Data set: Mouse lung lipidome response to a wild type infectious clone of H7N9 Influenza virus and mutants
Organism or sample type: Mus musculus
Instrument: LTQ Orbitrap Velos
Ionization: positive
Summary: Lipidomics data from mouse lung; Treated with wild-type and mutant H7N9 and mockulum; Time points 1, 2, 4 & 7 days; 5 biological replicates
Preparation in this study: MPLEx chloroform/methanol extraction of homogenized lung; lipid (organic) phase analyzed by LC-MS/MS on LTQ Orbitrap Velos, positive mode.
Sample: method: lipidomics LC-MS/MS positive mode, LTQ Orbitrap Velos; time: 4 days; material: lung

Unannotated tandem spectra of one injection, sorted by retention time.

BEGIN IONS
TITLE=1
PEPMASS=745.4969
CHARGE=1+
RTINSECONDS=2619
176.9482 2
184.0076 4
194.9140 100
384.3482 1
415.2944 4
489.3336 5
507.3930 3
551.5532 84
552.4675 2
573.5175 48
591.5137 8
604.6302 2
645.5465 1
647.6074 1
671.4855 1
686.5413 5
727.5538 7
728.4061 3
END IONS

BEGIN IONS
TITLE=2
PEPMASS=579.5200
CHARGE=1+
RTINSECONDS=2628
135.0460 10
136.0396 7
149.0540 7
151.0634 9
165.0627 7
239.1765 43
240.1869 47
241.1542 15
247.1819 15
248.2187 20
265.1885 79
266.2014 100
267.1973 35
321.3377 11
322.2689 20
323.2502 10
504.5246 12
505.5313 19
END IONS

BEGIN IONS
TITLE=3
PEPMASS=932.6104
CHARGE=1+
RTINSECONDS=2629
115.0952 2
212.8058 2
268.9795 3
270.2567 2
286.9890 100
287.9919 14
304.9997 4
351.1516 2
437.1219 2
467.3240 2
502.4521 2
510.6191 2
627.5258 3
641.3638 2
703.6401 2
761.7933 3
838.7938 2
847.6718 2
END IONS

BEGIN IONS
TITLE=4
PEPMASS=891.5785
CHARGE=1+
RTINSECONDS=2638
219.1347 38
564.4688 27
577.7407 35
578.7327 18
603.6057 35
627.6726 18
628.6464 100
629.7051 17
631.7805 16
705.9843 15
706.7312 20
793.6976 19
799.5991 56
809.5493 25
828.6549 39
831.7184 28
859.7047 40
873.6962 92
END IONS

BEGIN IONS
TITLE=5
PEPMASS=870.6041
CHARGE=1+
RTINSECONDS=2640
183.9791 4
341.3610 5
342.2324 3
577.5416 100
578.5717 4
626.4067 3
651.8075 6
652.6605 5
653.5874 29
671.6199 3
685.6597 19
807.2673 3
810.5176 14
812.6000 8
824.7545 3
834.6139 3
838.6298 3
852.5436 16
END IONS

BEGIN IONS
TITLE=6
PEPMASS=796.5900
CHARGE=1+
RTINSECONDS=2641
95.0853 7
97.1009 3
109.1009 5
123.1163 3
184.0725 9
239.2359 3
240.2392 3
265.2516 5
266.2549 4
313.2723 5
314.2759 5
339.2882 9
340.2915 5
341.2937 3
577.5162 17
578.5197 28
579.5236 100
625.5157 4
END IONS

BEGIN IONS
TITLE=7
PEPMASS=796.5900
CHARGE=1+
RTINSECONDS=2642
552.6090 2
577.5990 16
578.5955 30
579.5479 100
580.2450 5
624.6636 1
625.5587 10
END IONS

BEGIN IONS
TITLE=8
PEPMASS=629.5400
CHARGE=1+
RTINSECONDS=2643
203.1613 3
204.1564 3
268.3048 1
269.2356 6
270.1964 5
271.2879 3
288.3145 1
340.3631 1
341.3125 59
342.3030 100
343.3000 58
344.2004 4
345.2851 2
396.3981 2
397.3873 2
464.5121 1
611.4467 3
612.5059 1
END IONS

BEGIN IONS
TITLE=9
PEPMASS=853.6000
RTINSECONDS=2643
269.2641 2
324.3135 3
350.2668 24
361.3530 13
387.3891 2
441.3231 3
522.3073 4
542.2396 23
568.2819 2
591.6554 1
608.6772 2
609.5366 100
668.6713 2
790.8480 2
793.6509 2
795.5758 1
808.5492 27
835.5455 3
END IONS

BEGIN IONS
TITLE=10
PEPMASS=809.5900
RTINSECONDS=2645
184.0072 35
231.0640 7
535.4882 8
553.1427 9
577.5287 12
578.6016 17
609.5114 7
610.6011 40
616.1970 9
623.8398 18
624.6287 100
668.6589 21
708.6350 11
735.4755 19
746.6327 11
764.8419 8
790.9742 10
791.6091 43
END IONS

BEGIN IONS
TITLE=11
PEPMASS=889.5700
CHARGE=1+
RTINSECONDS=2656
269.2431 3
341.3276 4
342.2925 5
343.2461 5
344.2689 6
584.4133 3
585.5308 2
610.7037 3
627.5060 23
628.6541 40
629.5409 100
630.2193 4
704.6641 7
791.6700 2
831.5559 8
853.6276 2
857.6899 4
871.8165 15
END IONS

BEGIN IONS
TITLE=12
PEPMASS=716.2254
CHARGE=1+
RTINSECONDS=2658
184.0576 10
223.0673 3
267.0187 2
281.0144 8
297.0136 9
340.9841 4
355.0363 26
371.1031 27
429.0593 100
445.0781 43
445.9601 2
519.1462 10
651.0529 9
666.5946 18
667.2167 68
681.1945 50
698.6516 4
699.6809 2
END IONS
